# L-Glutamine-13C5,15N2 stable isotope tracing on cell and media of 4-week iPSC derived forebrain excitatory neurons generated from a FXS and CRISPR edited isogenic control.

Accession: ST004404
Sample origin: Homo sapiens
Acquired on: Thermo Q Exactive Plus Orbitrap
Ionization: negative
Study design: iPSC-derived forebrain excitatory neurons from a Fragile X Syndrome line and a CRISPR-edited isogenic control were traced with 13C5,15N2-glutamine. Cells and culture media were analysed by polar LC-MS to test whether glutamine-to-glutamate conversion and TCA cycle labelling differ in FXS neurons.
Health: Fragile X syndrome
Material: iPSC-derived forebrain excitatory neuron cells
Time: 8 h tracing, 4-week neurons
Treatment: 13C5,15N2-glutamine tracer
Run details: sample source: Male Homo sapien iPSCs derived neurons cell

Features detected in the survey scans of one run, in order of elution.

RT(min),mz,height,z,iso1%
6.16,294.111,2.0e5,-,-
6.16,137.071,2.0e5,-,-
6.16,246.100,2.0e5,-,-
6.16,192.077,2.0e5,-,-
6.16,167.057,1.9e5,-,-
6.16,215.068,1.9e5,-,-
6.16,181.051,1.8e5,-,-
6.16,245.079,1.7e5,-,-
6.16,273.111,1.7e5,-,-
6.16,296.127,1.7e5,-,-
6.16,285.111,1.6e5,-,-
6.16,226.084,1.6e5,-,-
6.16,241.121,1.6e5,-,-
6.16,240.100,1.5e5,-,-
6.16,192.088,1.5e5,-,-
6.16,276.101,1.5e5,-,-
6.16,165.066,1.4e5,-,-
6.16,129.045,1.4e5,-,-
6.16,215.105,1.4e5,-,-
6.16,244.120,1.3e5,-,-
6.16,207.052,1.3e5,-,-
6.16,245.116,1.3e5,-,-
6.16,269.079,1.2e5,-,-
6.16,194.056,1.2e5,-,-
6.16,202.109,1.2e5,-,-
6.16,116.927,1.2e5,-,-
6.16,279.100,1.2e5,-,-
6.16,284.127,1.1e5,-,-
6.16,263.105,1.0e5,-,-
6.16,226.092,1.0e5,-,-
6.16,233.104,1.0e5,-,-
6.16,283.132,1.0e5,-,-
6.18,97.039,8.0e5,-,-
6.18,114.018,7.6e5,-,-
6.18,76.987,5.8e5,-,-
6.18,113.034,5.0e5,-,-
6.18,127.050,4.2e5,-,-
6.18,98.035,4.0e5,-,-
6.18,104.024,3.7e5,-,-
6.18,79.029,3.4e5,-,-
6.18,115.014,3.2e5,-,-
6.18,115.050,3.1e5,-,-
6.18,84.019,2.9e5,-,-
6.18,73.016,2.6e5,-,-
6.18,116.034,2.4e5,-,-
6.18,126.019,2.1e5,-,-
6.18,149.082,2.1e5,-,-
6.18,153.066,2.0e5,-,-
6.18,220.084,2.0e5,-,-
6.18,72.992,1.9e5,-,-
6.18,96.044,1.7e5,-,-
6.18,126.055,1.2e5,-,-
6.18,265.121,1.1e5,-,-
6.18,204.052,1.1e5,-,-
6.18,221.068,1.0e5,-,-
6.21,100.984,1.7e5,-,-
6.21,129.018,1.3e5,-,-
6.23,90.970,1.1e5,-,-
6.25,121.028,3.3e5,-,-
6.25,152.001,1.1e5,-,-
6.25,133.065,1.1e5,-,-
6.28,117.020,4.4e5,-,-
6.28,151.025,4.4e5,-,-
6.28,199.062,3.3e5,-,-
6.28,168.041,1.6e5,-,-
6.28,162.959,1.6e5,-,-
6.28,108.032,1.4e5,-,-
6.28,214.109,1.4e5,-,-
6.28,216.052,1.2e5,-,-
6.28,136.014,1.2e5,-,-
6.28,188.046,1.1e5,-,-
6.30,254.105,4.5e5,-,-
6.30,230.104,4.2e5,1,15
6.30,146.046,2.5e5,-,-
6.30,223.073,2.2e5,-,-
6.30,227.068,1.9e5,-,-
6.30,187.098,1.9e5,-,-
6.30,157.086,1.8e5,-,-
6.30,217.084,1.7e5,-,-
6.30,139.061,1.6e5,-,-
6.30,129.045,1.5e5,-,-
6.30,107.060,1.5e5,-,-
6.30,189.089,1.4e5,-,-
6.30,257.080,1.4e5,-,-
6.30,151.070,1.4e5,-,-
6.30,197.057,1.3e5,-,-
6.30,262.094,1.2e5,-,-
6.30,179.093,1.2e5,-,-
6.30,236.094,1.1e5,-,-
6.30,254.116,1.1e5,-,-
6.30,233.068,1.0e5,-,-
6.30,121.003,1.0e5,-,-
6.33,239.070,2.5e5,-,-
6.33,174.954,1.2e5,-,-
6.33,83.012,1.1e5,-,-
6.33,235.121,2.4e5,-,-
6.35,166.053,9.4e5,-,-
6.35,232.924,2.8e5,-,-
6.35,186.113,2.5e5,-,-
6.35,124.970,2.3e5,-,-
6.35,119.043,1.8e5,-,-
6.35,79.956,1.7e5,-,-
6.35,221.154,1.4e5,-,-
6.35,163.070,1.3e5,-,-
6.35,123.038,1.2e5,-,-
6.35,376.153,1.0e5,-,-
6.35,352.065,3.7e5,1,18
6.37,116.066,4.6e5,-,-
6.37,117.068,3.4e5,-,-
6.37,220.083,3.4e5,-,-
6.37,212.057,2.0e5,-,-
6.37,116.061,1.6e5,-,-
6.37,339.200,1.6e5,-,-
6.37,187.081,1.5e5,-,-
6.37,116.110,1.4e5,-,-
6.37,176.065,1.3e5,-,-
6.37,170.071,1.3e5,-,-
6.37,123.978,1.0e5,-,-
6.40,134.047,8.8e5,-,-
6.40,121.087,3.0e5,-,-
6.40,255.133,2.7e5,1,5
6.40,140.071,1.8e5,-,-
6.40,144.066,1.5e5,-,-
6.40,208.934,1.4e5,-,-
6.40,290.037,1.3e5,-,-
6.42,124.014,1.3e5,-,-
6.42,156.065,1.0e5,-,-
6.44,111.019,9.1e5,-,-
6.44,94.003,7.5e5,-,-
6.44,74.023,6.9e5,-,-
6.44,117.019,6.9e5,-,-
6.44,76.003,6.7e5,-,-
6.44,114.018,6.5e5,-,-
6.44,154.946,6.0e5,-,-
6.44,76.987,5.9e5,-,-
6.44,137.046,4.4e5,-,-
6.44,118.003,3.3e5,-,-
6.44,94.040,3.0e5,-,-
6.44,73.016,2.8e5,-,-
6.44,97.003,2.6e5,-,-
6.44,84.027,2.5e5,-,-
6.44,109.003,2.5e5,-,-
6.44,201.089,2.2e5,-,-
6.44,100.003,2.2e5,-,-
6.44,72.008,2.1e5,-,-
6.44,136.014,2.0e5,-,-
6.44,100.998,1.8e5,-,-
6.44,231.100,1.7e5,-,-
6.44,137.054,1.7e5,-,-
6.44,72.992,1.7e5,-,-
6.44,297.153,1.7e5,-,-
6.44,139.014,1.6e5,-,-
6.44,234.100,1.6e5,-,-
6.44,206.068,1.6e5,-,-
6.44,151.070,1.6e5,-,-
6.44,99.055,1.5e5,-,-
6.44,180.041,1.4e5,-,-
6.44,167.045,1.4e5,-,-
6.44,84.044,1.4e5,-,-
6.44,276.109,1.2e5,-,-
6.44,152.001,1.1e5,-,-
6.44,143.045,1.1e5,-,-
6.44,256.121,1.1e5,-,-
6.44,174.062,1.0e5,-,-
6.47,173.957,2.0e5,-,-
6.47,103.039,1.5e5,-,-
6.47,116.064,1.4e5,-,-
6.47,146.024,1.2e5,-,-
6.52,238.073,1.3e5,-,-
6.52,308.127,1.1e5,-,-
6.54,192.087,2.9e5,-,-
6.54,80.010,1.2e5,-,-
6.54,141.020,1.1e5,-,-
6.54,199.098,1.1e5,-,-
6.56,291.156,7.3e5,1,13
6.56,573.116,2.5e5,1,27
6.56,274.070,1.7e5,-,-
6.59,191.093,5.0e5,-,-
6.59,94.003,4.7e5,-,-
6.59,133.059,4.5e5,-,-
6.59,76.003,4.0e5,-,-
6.59,226.073,3.1e5,-,-
6.59,104.024,3.0e5,-,-
6.59,115.014,2.8e5,-,-
6.59,132.029,2.5e5,-,-
6.59,76.987,2.4e5,-,-
6.59,119.035,2.2e5,-,-
6.59,123.030,1.9e5,-,-
6.59,84.027,1.9e5,-,-
6.59,119.043,1.8e5,-,-
6.59,206.068,1.8e5,-,-
6.59,187.081,1.7e5,-,-
6.59,135.038,1.7e5,-,-
6.59,84.019,1.7e5,-,-
6.59,106.043,1.7e5,-,-
6.59,231.100,1.7e5,-,-
6.59,123.038,1.7e5,-,-
6.59,109.003,1.6e5,-,-
6.59,180.041,1.5e5,-,-
6.59,182.056,1.4e5,-,-
